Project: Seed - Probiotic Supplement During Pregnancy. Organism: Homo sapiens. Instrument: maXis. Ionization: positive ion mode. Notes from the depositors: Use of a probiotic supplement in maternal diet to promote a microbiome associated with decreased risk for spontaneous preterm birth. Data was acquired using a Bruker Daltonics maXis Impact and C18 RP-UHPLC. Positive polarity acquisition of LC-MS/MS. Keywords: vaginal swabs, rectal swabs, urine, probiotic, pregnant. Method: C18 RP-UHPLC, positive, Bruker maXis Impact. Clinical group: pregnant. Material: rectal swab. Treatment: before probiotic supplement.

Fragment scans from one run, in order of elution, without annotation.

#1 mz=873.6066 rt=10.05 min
  563.377 | 6
  873.605 | 999

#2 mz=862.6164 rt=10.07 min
  117.091 | 999
  157.103 | 470
  175.134 | 619
  186.124 | 573
  331.210 | 365
  389.253 | 896
  447.295 | 804
  505.335 | 808
  563.381 | 603
  621.420 | 768
  679.463 | 981
  737.501 | 627
  795.547 | 618
  853.592 | 432

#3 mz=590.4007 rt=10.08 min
  117.094 | 15
  117.960 | 11
  142.938 | 243
  174.071 | 14
  175.135 | 14
  183.080 | 10
  191.022 | 13
  203.092 | 12
  247.047 | 11
  249.060 | 16
  333.202 | 48
  505.345 | 13
  563.376 | 21
  590.402 | 999

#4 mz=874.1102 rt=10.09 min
  186.121 | 6
  447.290 | 8
  872.584 | 8
  874.107 | 999

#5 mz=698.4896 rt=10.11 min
  369.356 | 10
  443.353 | 15
  545.368 | 10
  669.483 | 9
  695.531 | 9
  698.491 | 999

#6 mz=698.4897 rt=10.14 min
  115.964 | 9
  355.070 | 9
  402.254 | 9
  415.245 | 9
  417.220 | 10
  419.239 | 9
  443.356 | 15
  444.365 | 9
  695.476 | 15
  696.571 | 10
  698.490 | 999

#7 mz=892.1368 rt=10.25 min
  117.091 | 999
  157.122 | 364
  175.134 | 721
  233.176 | 370
  389.251 | 797
  447.295 | 849
  505.337 | 747
  563.377 | 814
  621.422 | 729
  679.461 | 684
  737.503 | 701
  738.509 | 357
  795.549 | 488
  853.585 | 396

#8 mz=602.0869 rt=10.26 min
  117.091 | 663
  175.134 | 352
  313.197 | 416
  371.243 | 418
  380.247 | 744
  389.252 | 819
  409.268 | 999
  409.768 | 485
  438.288 | 703
  447.294 | 929
  467.311 | 729
  496.329 | 453
  505.337 | 465
  525.357 | 489

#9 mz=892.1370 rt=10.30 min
  117.092 | 999
  157.103 | 481
  157.121 | 692
  175.133 | 636
  186.124 | 513
  233.175 | 563
  389.251 | 599
  447.294 | 840
  505.335 | 767
  563.377 | 904
  621.423 | 706
  679.462 | 766
  737.505 | 794
  795.547 | 671

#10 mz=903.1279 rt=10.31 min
  117.091 | 6
  447.289 | 6
  448.296 | 6
  505.333 | 8
  563.372 | 6
  621.423 | 10
  901.617 | 8
  903.128 | 999

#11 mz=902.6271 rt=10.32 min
  99.080 | 10
  175.135 | 5
  505.332 | 6
  563.377 | 6
  621.427 | 9
  737.502 | 6
  902.627 | 999

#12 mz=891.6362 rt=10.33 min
  117.091 | 999
  157.104 | 419
  157.122 | 547
  175.133 | 888
  186.124 | 475
  233.175 | 410
  389.253 | 673
  447.294 | 875
  505.339 | 768
  563.381 | 827
  621.419 | 729
  679.460 | 770
  737.504 | 713
  795.546 | 503

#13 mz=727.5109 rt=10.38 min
  108.086 | 28
  117.092 | 50
  137.106 | 20
  157.125 | 18
  159.139 | 18
  166.129 | 19
  175.133 | 36
  233.175 | 33
  447.296 | 18
  563.380 | 22
  679.464 | 22
  725.504 | 22
  725.539 | 20
  727.509 | 999

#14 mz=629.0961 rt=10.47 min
  175.070 | 12
  249.064 | 17
  267.002 | 13
  285.008 | 13
  307.106 | 9
  317.174 | 70
  319.188 | 12
  345.203 | 18
  355.071 | 13
  356.067 | 10
  389.251 | 12
  423.186 | 9
  563.375 | 10
  629.095 | 999

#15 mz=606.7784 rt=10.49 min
  81.030 | 145
  87.044 | 970
  99.079 | 165
  108.085 | 424
  115.075 | 317
  115.964 | 334
  117.089 | 999
  117.960 | 177
  157.121 | 235
  175.133 | 706
  260.238 | 135
  285.013 | 158
  366.142 | 133
  425.311 | 140

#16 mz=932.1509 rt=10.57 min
  117.090 | 9
  175.131 | 18
  261.138 | 6
  389.251 | 7
  447.292 | 8
  563.376 | 9
  621.419 | 6
  679.458 | 9
  680.455 | 7
  737.495 | 10
  764.194 | 6
  911.620 | 6
  930.629 | 6
  932.149 | 999

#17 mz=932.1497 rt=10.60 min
  117.091 | 13
  157.123 | 9
  186.125 | 7
  389.252 | 10
  505.340 | 15
  621.423 | 16
  679.456 | 14
  737.526 | 6
  929.153 | 6
  930.647 | 9
  932.149 | 999

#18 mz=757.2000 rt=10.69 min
  380.247 | 428
  409.268 | 429
  409.771 | 329
  438.286 | 484
  438.792 | 525
  447.292 | 434
  467.311 | 999
  467.809 | 494
  496.332 | 650
  496.836 | 427
  525.354 | 650
  554.368 | 551
  554.876 | 424
  583.898 | 353

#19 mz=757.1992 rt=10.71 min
  117.091 | 420
  175.134 | 402
  380.249 | 482
  389.254 | 526
  409.266 | 748
  409.769 | 382
  438.289 | 999
  438.791 | 472
  467.309 | 740
  496.331 | 618
  496.835 | 519
  525.346 | 515
  554.378 | 585
  583.391 | 435

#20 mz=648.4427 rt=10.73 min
  115.966 | 23
  117.959 | 40
  233.174 | 14
  261.136 | 19
  331.209 | 12
  337.106 | 429
  338.109 | 71
  380.248 | 13
  447.303 | 12
  525.350 | 14
  563.379 | 12
  621.419 | 21
  645.502 | 14
  648.442 | 999

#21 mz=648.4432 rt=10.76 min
  115.965 | 10
  117.960 | 18
  174.075 | 15
  204.090 | 7
  232.113 | 11
  337.105 | 195
  338.107 | 20
  389.252 | 10
  438.288 | 11
  447.297 | 12
  467.320 | 10
  505.337 | 8
  563.381 | 9
  648.443 | 999

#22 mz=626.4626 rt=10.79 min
  117.090 | 17
  332.954 | 17
  393.973 | 17
  394.978 | 18
  456.995 | 16
  477.000 | 20
  478.994 | 44
  540.008 | 25
  541.012 | 107
  542.010 | 22
  559.026 | 26
  622.033 | 23
  623.033 | 999
  624.035 | 279

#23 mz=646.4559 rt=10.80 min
  117.091 | 192
  175.134 | 357
  203.095 | 212
  232.115 | 242
  233.115 | 272
  337.105 | 999
  389.251 | 185
  409.268 | 300
  409.774 | 159
  438.284 | 231
  447.292 | 265
  505.340 | 194
  563.375 | 313
  621.430 | 180

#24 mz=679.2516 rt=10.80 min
  115.964 | 38
  117.960 | 52
  187.037 | 24
  337.104 | 424
  338.112 | 66
  355.179 | 27
  365.136 | 999
  366.140 | 191
  367.139 | 43
  648.112 | 31
  648.447 | 22

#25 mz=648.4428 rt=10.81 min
  307.105 | 7
  313.198 | 6
  337.105 | 83
  338.112 | 12
  351.226 | 5
  365.155 | 5
  409.262 | 5
  447.296 | 5
  505.338 | 9
  525.352 | 6
  563.378 | 10
  621.420 | 5
  648.442 | 999

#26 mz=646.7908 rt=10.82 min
  155.079 | 144
  174.074 | 202
  203.092 | 124
  232.113 | 167
  233.113 | 119
  261.137 | 135
  337.106 | 999
  409.269 | 174
  438.288 | 193
  447.293 | 309
  467.309 | 156
  505.329 | 130
  563.379 | 215
  621.415 | 160

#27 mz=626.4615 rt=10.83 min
  117.091 | 16
  175.133 | 20
  393.977 | 16
  394.974 | 21
  477.000 | 19
  478.001 | 24
  478.992 | 40
  540.005 | 23
  541.008 | 101
  542.014 | 28
  559.020 | 40
  622.032 | 29
  623.034 | 999
  624.036 | 295

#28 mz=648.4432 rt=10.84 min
  117.092 | 7
  174.072 | 7
  232.115 | 7
  249.062 | 7
  337.105 | 75
  338.109 | 7
  380.246 | 7
  409.265 | 8
  438.285 | 9
  447.295 | 11
  505.339 | 10
  563.376 | 8
  621.416 | 10
  648.443 | 999

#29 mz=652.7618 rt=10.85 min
  191.022 | 110
  247.052 | 74
  249.060 | 108
  337.105 | 999
  338.108 | 249
  365.149 | 80
  539.273 | 73
  563.378 | 151
  621.422 | 133
  648.441 | 83
  648.778 | 157
  649.110 | 695
  649.446 | 762
  649.784 | 283

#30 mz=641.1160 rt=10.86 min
  117.091 | 496
  351.223 | 362
  380.247 | 657
  389.252 | 624
  409.267 | 894
  409.770 | 494
  438.287 | 847
  438.794 | 434
  447.295 | 747
  467.309 | 999
  467.810 | 343
  496.333 | 772
  505.337 | 519
  525.350 | 492

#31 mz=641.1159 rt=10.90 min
  117.091 | 400
  351.225 | 369
  380.244 | 476
  389.250 | 559
  409.268 | 913
  438.287 | 999
  438.791 | 519
  447.296 | 731
  467.310 | 795
  467.810 | 405
  496.333 | 619
  496.833 | 395
  505.337 | 432
  525.351 | 389

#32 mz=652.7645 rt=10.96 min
  115.963 | 56
  174.073 | 64
  247.046 | 61
  305.090 | 50
  337.106 | 999
  338.107 | 173
  563.377 | 67
  648.445 | 56
  648.775 | 126
  649.111 | 761
  649.445 | 675
  649.782 | 293
  650.115 | 67
  652.771 | 50

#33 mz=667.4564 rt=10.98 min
  115.962 | 21
  215.145 | 16
  359.219 | 18
  365.143 | 14
  383.220 | 16
  385.236 | 14
  648.104 | 34
  648.440 | 44
  648.783 | 32
  664.468 | 26
  665.930 | 13
  667.455 | 999

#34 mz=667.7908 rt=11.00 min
  117.095 | 7
  117.962 | 9
  325.195 | 7
  337.108 | 10
  359.226 | 9
  365.138 | 19
  648.113 | 13
  648.447 | 15
  648.785 | 13
  664.470 | 9
  665.472 | 7
  665.554 | 7
  667.791 | 999

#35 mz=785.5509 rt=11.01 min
  117.959 | 48
  648.449 | 51
  764.196 | 99
  764.526 | 57
  764.865 | 62
  765.201 | 33
  766.189 | 32
  782.188 | 50
  782.868 | 221
  783.204 | 424
  783.537 | 521
  783.766 | 29
  783.874 | 661
  785.554 | 999

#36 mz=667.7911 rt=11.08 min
  666.784 | 31
  667.120 | 30
  667.276 | 6
  667.457 | 908
  667.685 | 7
  667.791 | 999
  667.968 | 5
  668.126 | 639
  668.217 | 6

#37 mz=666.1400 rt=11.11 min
  313.198 | 338
  365.136 | 322
  389.251 | 334
  409.273 | 354
  409.772 | 313
  438.288 | 611
  438.787 | 400
  447.296 | 445
  467.318 | 331
  496.330 | 447
  505.337 | 488
  621.426 | 322
  663.470 | 999
  664.471 | 497

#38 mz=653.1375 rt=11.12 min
  87.044 | 48
  108.087 | 122
  115.076 | 68
  117.091 | 174
  137.107 | 55
  157.122 | 77
  175.134 | 70
  233.179 | 106
  337.107 | 999
  338.109 | 243
  367.227 | 49
  447.296 | 105
  505.339 | 54
  621.428 | 57

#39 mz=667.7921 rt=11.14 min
  666.784 | 7
  667.125 | 8
  667.457 | 871
  667.579 | 5
  667.617 | 6
  667.791 | 999
  668.126 | 623

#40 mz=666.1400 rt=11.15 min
  117.092 | 508
  233.176 | 619
  331.212 | 644
  380.248 | 544
  389.250 | 999
  409.263 | 633
  438.291 | 879
  447.296 | 721
  467.308 | 785
  505.341 | 799
  563.380 | 530
  621.419 | 979
  662.548 | 569
  663.481 | 710

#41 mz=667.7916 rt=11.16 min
  667.114 | 6
  667.457 | 896
  667.792 | 999
  667.993 | 6
  668.126 | 637

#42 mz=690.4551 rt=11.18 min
  667.458 | 993
  667.789 | 999
  668.128 | 620
  668.460 | 247
  668.798 | 92
  669.129 | 45
  678.106 | 31
  686.428 | 40
  686.804 | 116
  687.134 | 120
  687.446 | 360
  687.573 | 23
  687.814 | 75
  688.444 | 71

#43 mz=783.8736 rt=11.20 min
  124.087 | 23
  525.345 | 12
  667.455 | 33
  667.788 | 58
  668.137 | 22
  668.456 | 14
  764.191 | 33
  764.525 | 39
  764.856 | 23
  781.192 | 35
  781.620 | 45
  782.190 | 17
  783.876 | 999

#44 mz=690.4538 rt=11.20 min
  337.106 | 19
  630.547 | 30
  667.457 | 750
  667.792 | 760
  668.128 | 418
  668.460 | 271
  668.796 | 97
  669.136 | 21
  686.442 | 118
  686.794 | 60
  687.141 | 97
  687.446 | 999
  687.800 | 41
  688.452 | 212

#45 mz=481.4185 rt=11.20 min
  129.986 | 57
  454.364 | 76
  462.415 | 145
  481.417 | 999

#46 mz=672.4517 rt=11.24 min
  174.073 | 41
  361.236 | 33
  365.144 | 29
  447.295 | 30
  667.792 | 66
  668.128 | 86
  668.462 | 166
  668.561 | 26
  668.795 | 999
  669.132 | 687
  669.465 | 299
  669.559 | 82
  669.798 | 86
  672.446 | 162

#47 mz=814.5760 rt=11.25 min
  667.457 | 63
  667.794 | 91
  668.805 | 23
  686.456 | 23
  764.198 | 33
  814.577 | 999

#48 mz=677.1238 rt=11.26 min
  129.987 | 83
  233.076 | 192
  337.106 | 375
  338.109 | 94
  361.238 | 160
  365.139 | 999
  366.141 | 187
  641.449 | 103
  661.464 | 61
  662.466 | 59
  673.554 | 64
  674.535 | 83
  675.551 | 55
  677.123 | 970

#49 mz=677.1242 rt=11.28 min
  115.073 | 84
  337.108 | 929
  340.020 | 69
  361.233 | 198
  362.238 | 60
  365.138 | 999
  366.140 | 228
  505.336 | 67
  641.461 | 67
  661.796 | 159
  662.460 | 75
  673.544 | 80
  674.548 | 77
  677.124 | 934

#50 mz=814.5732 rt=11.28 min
  667.451 | 72
  667.788 | 82
  668.125 | 23
  783.542 | 23
  783.884 | 22
  784.233 | 21
  814.574 | 999

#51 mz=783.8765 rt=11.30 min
  99.080 | 7
  233.074 | 7
  337.105 | 6
  655.475 | 6
  667.453 | 12
  667.803 | 6
  706.951 | 5
  764.534 | 7
  780.199 | 7
  781.189 | 19
  781.623 | 18
  782.190 | 12
  783.875 | 999

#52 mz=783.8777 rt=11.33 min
  216.923 | 7
  667.786 | 6
  764.197 | 6
  764.520 | 8
  781.201 | 6
  781.597 | 5
  782.193 | 12
  783.877 | 999

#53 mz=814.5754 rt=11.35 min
  80.950 | 56
  216.925 | 47
  525.352 | 55
  667.458 | 83
  668.453 | 49
  687.143 | 63
  811.595 | 47
  814.572 | 999

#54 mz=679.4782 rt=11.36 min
  337.105 | 578
  338.108 | 203
  365.136 | 986
  366.141 | 186
  389.249 | 153
  409.267 | 113
  438.290 | 184
  467.311 | 172
  496.331 | 134
  661.785 | 131
  676.787 | 998
  677.123 | 999
  677.460 | 801
  677.782 | 193

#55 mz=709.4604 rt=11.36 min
  365.137 | 437
  366.142 | 145
  367.145 | 66
  667.788 | 100
  686.469 | 69
  686.805 | 579
  687.134 | 999
  687.473 | 467
  687.800 | 254
  688.144 | 122
  705.810 | 55
  707.169 | 205
  707.497 | 93

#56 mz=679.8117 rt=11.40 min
  157.104 | 121
  337.107 | 318
  351.227 | 182
  365.137 | 999
  366.140 | 259
  380.249 | 117
  409.268 | 223
  438.288 | 213
  467.312 | 188
  496.330 | 170
  676.790 | 472
  677.121 | 633
  677.458 | 536
  677.793 | 197

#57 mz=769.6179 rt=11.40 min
  226.955 | 38
  265.962 | 21
  365.139 | 22
  667.794 | 22
  686.797 | 28
  769.621 | 999

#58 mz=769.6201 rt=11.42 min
  226.951 | 42
  265.965 | 20
  496.344 | 16
  641.509 | 15
  686.797 | 32
  687.147 | 30
  687.813 | 22
  767.843 | 19
  769.619 | 999

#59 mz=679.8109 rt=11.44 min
  117.091 | 312
  337.107 | 686
  351.227 | 294
  365.138 | 999
  380.249 | 400
  409.268 | 440
  438.291 | 472
  447.296 | 374
  467.314 | 539
  467.816 | 290
  496.331 | 336
  676.790 | 343
  677.120 | 426
  677.451 | 301

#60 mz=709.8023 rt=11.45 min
  226.955 | 37
  365.138 | 321
  366.141 | 46
  641.508 | 28
  686.803 | 907
  687.140 | 999
  687.475 | 879
  687.808 | 295
  688.145 | 98
  706.153 | 33
  706.821 | 24
  707.175 | 88
  707.494 | 50
  708.167 | 52

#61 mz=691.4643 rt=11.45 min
  667.459 | 41
  667.793 | 43
  668.125 | 23
  686.815 | 13
  687.138 | 43
  687.475 | 208
  687.808 | 999
  688.004 | 12
  688.142 | 754
  688.477 | 346
  688.812 | 74
  689.146 | 24
  689.518 | 12
  691.464 | 107

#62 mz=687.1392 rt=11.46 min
  685.436 | 6
  687.139 | 999

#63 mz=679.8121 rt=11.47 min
  337.107 | 389
  365.138 | 999
  380.246 | 262
  389.254 | 300
  409.268 | 357
  409.770 | 286
  438.290 | 503
  438.794 | 344
  447.293 | 311
  467.314 | 454
  496.332 | 389
  496.831 | 263
  525.349 | 321
  554.376 | 244

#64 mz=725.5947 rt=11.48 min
  158.966 | 16
  216.922 | 20
  226.951 | 21
  365.134 | 16
  667.454 | 15
  667.781 | 12
  685.439 | 47
  686.439 | 29
  686.804 | 52
  687.138 | 32
  687.484 | 23
  687.803 | 20
  723.996 | 18
  725.595 | 999

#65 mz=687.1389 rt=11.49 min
  685.440 | 6
  687.139 | 999

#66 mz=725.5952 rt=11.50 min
  129.990 | 8
  158.962 | 8
  216.920 | 8
  226.954 | 16
  235.161 | 9
  685.439 | 53
  686.806 | 34
  687.137 | 41
  687.468 | 17
  687.805 | 9
  705.477 | 9
  723.583 | 8
  723.996 | 27
  725.595 | 999

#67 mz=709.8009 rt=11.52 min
  365.136 | 132
  641.511 | 32
  686.804 | 999
  687.139 | 989
  687.473 | 711
  687.807 | 347
  688.146 | 147
  688.477 | 79
  706.150 | 36
  706.490 | 35
  706.815 | 37
  707.167 | 44
  707.587 | 31
  708.168 | 26

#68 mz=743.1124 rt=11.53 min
  82.944 | 31
  129.989 | 55
  158.964 | 40
  226.953 | 41
  265.963 | 42
  402.234 | 32
  676.580 | 36
  686.718 | 37
  686.805 | 534
  687.139 | 999
  687.472 | 617
  687.812 | 221
  688.142 | 78
  741.577 | 39

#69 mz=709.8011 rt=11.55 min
  365.139 | 113
  366.144 | 32
  686.802 | 977
  687.140 | 999
  687.472 | 679
  687.806 | 358
  688.140 | 153
  688.472 | 31
  706.146 | 53
  706.485 | 68
  706.817 | 42
  707.166 | 58
  707.495 | 45
  707.583 | 81

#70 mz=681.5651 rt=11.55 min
  337.106 | 190
  365.138 | 301
  380.246 | 251
  389.253 | 215
  409.268 | 316
  438.290 | 453
  438.789 | 188
  447.292 | 260
  467.310 | 310
  496.331 | 290
  496.830 | 186
  525.356 | 223
  554.375 | 169
  681.567 | 999

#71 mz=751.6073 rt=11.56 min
  90.977 | 27
  216.924 | 54
  226.950 | 50
  686.799 | 167
  687.136 | 157
  687.470 | 89
  687.804 | 45
  730.167 | 29
  730.494 | 35
  748.588 | 26
  748.644 | 27
  749.575 | 22
  751.610 | 999

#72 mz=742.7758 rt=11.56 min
  226.952 | 63
  265.963 | 41
  676.588 | 128
  677.589 | 74
  678.597 | 39
  686.803 | 999
  687.138 | 746
  687.474 | 536
  687.807 | 365
  688.135 | 132
  740.535 | 42

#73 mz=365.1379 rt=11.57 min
  85.998 | 43
  90.976 | 233
  105.033 | 65
  158.965 | 96
  226.953 | 94
  365.138 | 999

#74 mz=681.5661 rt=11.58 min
  337.107 | 89
  351.228 | 80
  365.138 | 185
  380.247 | 116
  389.251 | 97
  409.269 | 173
  409.769 | 92
  438.291 | 194
  447.294 | 139
  467.310 | 167
  467.811 | 95
  496.331 | 138
  525.355 | 100
  681.568 | 999

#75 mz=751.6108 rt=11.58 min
  216.922 | 24
  226.951 | 21
  686.801 | 86
  687.135 | 107
  687.469 | 86
  687.810 | 28
  709.979 | 21
  751.610 | 999

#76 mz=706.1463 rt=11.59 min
  158.966 | 14
  226.954 | 16
  337.108 | 13
  365.137 | 160
  366.141 | 42
  686.803 | 952
  687.019 | 13
  687.139 | 999
  687.473 | 566
  687.808 | 267
  688.147 | 50
  688.485 | 25
  706.148 | 223

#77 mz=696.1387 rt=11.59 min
  158.964 | 98
  226.953 | 113
  233.076 | 442
  383.215 | 51
  397.385 | 56
  629.394 | 52
  629.452 | 999
  630.457 | 428
  631.468 | 110
  681.134 | 50
  692.804 | 46
  693.472 | 70
  693.563 | 87
  696.134 | 737

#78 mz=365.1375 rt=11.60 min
  90.977 | 438
  158.965 | 176
  243.103 | 60
  363.201 | 45
  365.136 | 999

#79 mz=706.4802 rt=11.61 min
  226.955 | 23
  337.103 | 18
  365.140 | 127
  366.139 | 41
  686.485 | 17
  686.803 | 999
  687.139 | 957
  687.475 | 483
  687.688 | 18
  687.808 | 292
  688.139 | 88
  703.526 | 20
  704.469 | 17
  706.484 | 381

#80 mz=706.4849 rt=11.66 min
  90.980 | 23
  129.987 | 21
  158.965 | 31
  226.952 | 37
  265.962 | 17
  365.136 | 142
  366.142 | 22
  686.804 | 822
  687.137 | 822
  687.471 | 445
  687.805 | 216
  688.143 | 122
  688.476 | 21
  706.483 | 999

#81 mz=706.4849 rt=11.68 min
  129.989 | 28
  158.963 | 24
  226.953 | 49
  358.051 | 11
  365.139 | 111
  366.139 | 21
  686.802 | 537
  686.928 | 10
  687.137 | 420
  687.471 | 246
  687.806 | 105
  688.143 | 52
  704.625 | 13
  706.485 | 999

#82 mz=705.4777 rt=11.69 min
  90.976 | 62
  158.961 | 38
  216.926 | 29
  226.953 | 114
  265.963 | 31
  365.140 | 270
  366.140 | 79
  467.308 | 29
  686.806 | 927
  687.138 | 999
  687.474 | 524
  687.807 | 169
  688.142 | 32
  705.479 | 441

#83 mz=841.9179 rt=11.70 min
  129.991 | 67
  226.953 | 139
  265.962 | 58
  686.814 | 85
  687.477 | 86
  687.808 | 64
  706.811 | 51
  783.541 | 154
  783.879 | 327
  784.208 | 242
  784.547 | 142
  784.881 | 110
  841.917 | 999

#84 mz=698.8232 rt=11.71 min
  81.031 | 70
  226.951 | 121
  380.248 | 154
  409.265 | 76
  438.289 | 145
  438.797 | 107
  467.304 | 83
  503.321 | 83
  525.347 | 108
  681.140 | 99
  696.135 | 768
  696.470 | 999
  696.800 | 585
  697.140 | 263

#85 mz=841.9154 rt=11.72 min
  226.954 | 197
  294.937 | 55
  365.132 | 73
  430.918 | 66
  686.805 | 113
  687.472 | 59
  687.798 | 66
  783.542 | 340
  783.875 | 421
  784.212 | 386
  784.545 | 142
  839.677 | 57
  841.918 | 999

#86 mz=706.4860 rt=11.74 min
  158.966 | 5
  226.952 | 7
  365.137 | 31
  366.137 | 9
  686.802 | 59
  687.140 | 63
  687.470 | 48
  687.806 | 18
  706.485 | 999

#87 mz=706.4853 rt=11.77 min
  226.954 | 10
  365.139 | 26
  366.140 | 9
  525.353 | 6
  686.803 | 43
  687.135 | 42
  687.472 | 20
  687.812 | 10
  688.136 | 7
  706.485 | 999

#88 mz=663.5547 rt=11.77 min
  158.963 | 34
  222.980 | 17
  226.953 | 110
  663.556 | 999

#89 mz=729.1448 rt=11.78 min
  226.951 | 63
  265.964 | 48
  643.472 | 47
  685.438 | 70
  687.146 | 63
  705.810 | 35
  706.149 | 684
  706.483 | 999
  706.820 | 629
  707.156 | 215
  707.480 | 100
  707.821 | 55
  725.590 | 41
  726.602 | 76

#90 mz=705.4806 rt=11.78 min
  158.965 | 160
  226.951 | 532
  265.964 | 271
  362.929 | 179
  365.137 | 817
  366.146 | 161
  409.270 | 214
  409.771 | 192
  438.295 | 165
  634.577 | 162
  686.801 | 665
  687.139 | 711
  687.476 | 357
  705.478 | 999

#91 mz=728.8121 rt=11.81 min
  158.964 | 56
  265.963 | 27
  685.440 | 81
  686.452 | 30
  686.812 | 36
  706.149 | 948
  706.485 | 999
  706.819 | 736
  707.153 | 230
  707.486 | 94
  725.505 | 34
  725.604 | 82
  725.841 | 37
  726.605 | 76
